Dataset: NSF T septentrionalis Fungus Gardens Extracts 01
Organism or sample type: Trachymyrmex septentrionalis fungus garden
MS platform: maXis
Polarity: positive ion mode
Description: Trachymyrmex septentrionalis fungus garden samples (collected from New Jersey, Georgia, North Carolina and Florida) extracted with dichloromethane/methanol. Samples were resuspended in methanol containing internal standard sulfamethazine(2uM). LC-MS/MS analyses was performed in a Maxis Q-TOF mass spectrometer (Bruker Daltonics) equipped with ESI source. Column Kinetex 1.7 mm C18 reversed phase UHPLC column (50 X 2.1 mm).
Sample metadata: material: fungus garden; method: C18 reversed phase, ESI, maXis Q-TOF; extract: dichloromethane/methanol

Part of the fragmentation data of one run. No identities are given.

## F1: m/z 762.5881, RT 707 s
184.069 11
187.148 8
276.277 7
288.122 8
400.275 6
474.325 7
503.314 7
538.342 15
579.351 12
605.464 7
606.464 6
621.479 8
632.463 6
650.464 32
651.470 22
705.508 8
761.049 8
762.591 100

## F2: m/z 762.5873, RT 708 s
181.122 5
184.073 27
216.139 5
217.120 4
362.200 5
381.207 4
429.225 4
453.217 6
474.316 5
488.374 4
538.328 4
606.471 7
650.464 33
651.457 14
705.504 6
706.518 5
760.557 7
762.588 100

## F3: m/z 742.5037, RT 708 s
439.206 25
512.407 9
595.378 9
596.398 30
599.510 15
603.534 18
630.951 16
721.514 24
739.337 16
740.817 9
742.497 100

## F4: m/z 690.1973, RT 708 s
223.077 19
226.040 23
227.040 16
239.094 31
342.018 25
343.016 32
356.072 20
357.068 32
358.067 28
359.024 50
360.029 51
361.025 100
362.025 40
419.990 18
422.983 18
430.082 16
431.080 23
432.086 21

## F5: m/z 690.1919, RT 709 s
240.095 37
285.010 32
301.056 40
341.017 33
343.017 71
344.015 52
355.069 43
356.068 37
357.073 52
358.064 51
359.025 35
360.026 100
361.026 86
362.024 97
363.028 28
420.992 31
431.087 41
432.082 28

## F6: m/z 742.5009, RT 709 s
213.077 16
227.094 25
261.192 24
333.166 16
482.388 20
538.457 20
599.506 15
600.506 19
659.435 14
677.331 9
740.043 13
742.498 100

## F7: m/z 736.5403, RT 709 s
247.207 14
338.242 13
453.209 10
454.224 12
485.247 13
579.356 12
581.361 11
591.361 12
593.384 30
594.371 22
599.488 10
701.152 18
717.500 9
719.507 100
720.521 61
721.523 34
733.372 10
733.450 15

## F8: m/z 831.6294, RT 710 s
193.082 21
195.115 18
221.074 12
267.091 68
270.247 14
286.093 20
297.093 15
310.303 13
311.283 13
361.230 16
379.208 14
658.433 18
706.494 11
723.488 13
828.549 10
828.736 20
829.634 11
831.627 100

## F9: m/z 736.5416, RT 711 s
206.098 16
312.362 16
328.079 12
453.217 32
467.241 10
569.379 8
579.373 16
580.357 16
586.582 9
593.368 15
593.560 9
594.368 11
595.383 12
719.520 100
720.521 32
721.525 17
733.569 14
733.629 8

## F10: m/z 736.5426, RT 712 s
192.169 11
247.200 15
438.786 14
453.235 11
455.221 18
468.375 11
497.033 12
506.340 14
575.493 10
579.364 24
593.361 16
593.510 11
594.407 11
717.495 14
719.517 100
720.517 65
721.524 20
733.498 23

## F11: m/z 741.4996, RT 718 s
240.058 8
269.245 6
317.311 6
318.171 6
504.335 7
528.299 5
570.284 5
580.377 5
595.393 7
599.500 6
600.514 7
615.304 6
720.519 6
721.526 6
724.581 5
738.475 5
738.525 7
741.499 100

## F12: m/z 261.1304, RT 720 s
191.131 6
201.100 5
202.133 8
220.196 9
233.176 10
261.130 100

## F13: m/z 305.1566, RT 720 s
240.873 7
244.102 9
303.168 10
305.154 100

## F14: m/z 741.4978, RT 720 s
221.051 6
299.058 4
333.168 6
338.116 4
351.178 3
358.112 4
464.308 4
468.241 5
557.433 4
580.364 6
594.375 4
598.487 5
599.499 6
633.414 4
691.464 5
720.531 5
721.518 8
741.497 100

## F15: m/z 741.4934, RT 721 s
193.142 6
221.046 4
239.060 7
259.075 5
317.184 4
322.301 4
468.322 5
505.455 4
572.155 3
580.418 5
594.386 4
600.495 5
683.320 5
702.716 4
720.520 11
721.514 5
737.531 4
741.496 100

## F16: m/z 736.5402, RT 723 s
221.042 8
239.056 16
263.238 12
265.260 8
307.257 9
327.074 14
370.348 7
453.222 14
455.224 7
579.356 22
580.359 11
593.377 33
594.380 24
599.506 8
679.589 9
682.501 8
719.511 100
720.519 47

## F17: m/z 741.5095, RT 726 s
221.042 3
239.056 11
240.059 6
245.230 5
257.076 3
263.234 15
265.255 3
306.278 5
319.268 2
337.273 5
599.503 100
600.505 41
601.503 9
603.534 11
604.531 4
633.431 14
721.517 2
739.469 3

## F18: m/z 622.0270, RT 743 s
269.999 7
302.827 9
331.955 7
334.851 10
338.840 9
387.751 7
458.000 10
458.747 10
466.844 8
469.177 8
477.987 14
499.132 9
540.996 10
543.204 7
559.623 8
566.351 16
597.628 7
622.027 100

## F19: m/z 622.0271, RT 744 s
218.919 8
292.199 8
356.192 10
388.709 8
393.973 9
404.486 8
412.817 13
415.959 9
452.655 11
464.677 11
466.913 15
468.700 11
477.975 12
491.744 11
500.258 10
539.187 8
540.011 10
622.030 100

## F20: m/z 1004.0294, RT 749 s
519.160 10
563.224 12
577.709 18
620.798 9
642.687 11
738.529 18
741.589 14
774.673 11
778.525 10
783.555 8
808.394 18
808.666 14
915.888 9
917.471 9
922.203 8
922.983 12
943.998 100
944.990 40

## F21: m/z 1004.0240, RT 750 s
548.919 7
622.832 8
654.999 8
659.259 9
671.797 14
674.674 9
739.600 8
748.496 12
770.151 7
780.151 11
816.583 8
852.384 8
871.040 12
881.634 10
922.014 6
943.996 100
944.983 10
997.978 12

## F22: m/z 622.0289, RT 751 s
284.956 11
302.846 10
302.950 9
339.815 10
436.859 9
439.322 11
448.305 10
478.674 15
482.293 13
495.189 10
499.245 10
501.352 13
501.840 10
534.471 14
540.010 11
558.004 9
584.795 10
622.029 100

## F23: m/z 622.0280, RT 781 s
240.988 9
255.885 12
259.062 9
290.930 9
345.005 8
376.916 9
411.785 10
455.991 8
457.973 9
475.759 10
476.046 9
478.062 7
494.869 11
540.010 13
541.010 8
542.841 8
561.132 9
622.031 100

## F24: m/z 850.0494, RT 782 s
347.931 23
519.862 12
578.705 7
586.862 15
592.029 11
628.759 15
633.903 10
633.939 6
635.729 10
654.003 11
660.652 10
662.860 17
675.702 12
675.983 8
678.028 21
718.779 16
807.995 100
809.003 25

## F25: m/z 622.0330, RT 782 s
312.942 12
341.803 11
366.212 9
408.856 9
413.970 12
414.898 9
415.857 13
423.011 9
438.963 9
458.888 8
470.887 11
477.997 12
478.984 10
491.839 9
510.714 9
540.002 23
558.017 12
622.025 100

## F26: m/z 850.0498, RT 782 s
440.831 25
482.694 15
495.995 13
531.897 13
532.752 13
550.758 16
583.040 11
586.839 12
588.751 19
660.072 7
665.810 17
696.726 17
807.438 12
807.996 100
808.074 11
809.008 33
810.027 19
834.544 6

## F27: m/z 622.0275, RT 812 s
228.971 8
275.086 8
289.941 7
293.165 12
361.208 6
375.097 7
392.926 10
408.816 5
430.381 7
459.913 7
476.004 14
488.717 6
502.919 7
513.867 8
539.995 10
601.996 11
610.863 6
622.029 100

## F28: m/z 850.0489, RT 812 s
473.401 14
501.958 14
521.966 17
546.002 10
546.929 6
577.903 15
585.930 5
640.015 15
648.837 14
652.893 9
657.910 12
667.919 9
675.970 7
693.984 7
735.067 8
807.999 100
809.025 19
809.997 12

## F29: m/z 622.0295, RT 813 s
247.932 8
248.001 8
292.919 6
318.911 10
334.962 17
349.025 13
367.142 7
367.975 8
383.867 8
405.033 11
411.164 8
418.027 8
419.841 10
424.859 13
431.025 10
540.016 16
558.067 8
622.027 100

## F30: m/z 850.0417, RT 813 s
250.109 12
363.940 5
440.916 7
488.966 11
510.954 9
530.706 10
544.809 6
568.914 11
570.831 5
633.692 7
675.964 7
680.898 5
703.814 8
712.850 7
715.498 5
807.999 100
808.991 8
813.270 4

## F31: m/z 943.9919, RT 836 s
261.151 8
331.939 11
465.970 11
528.872 10
593.804 8
608.164 8
614.817 8
654.813 10
659.200 8
664.783 11
672.700 11
715.764 10
752.988 9
756.646 11
782.754 9
788.846 11
922.039 9
943.988 100
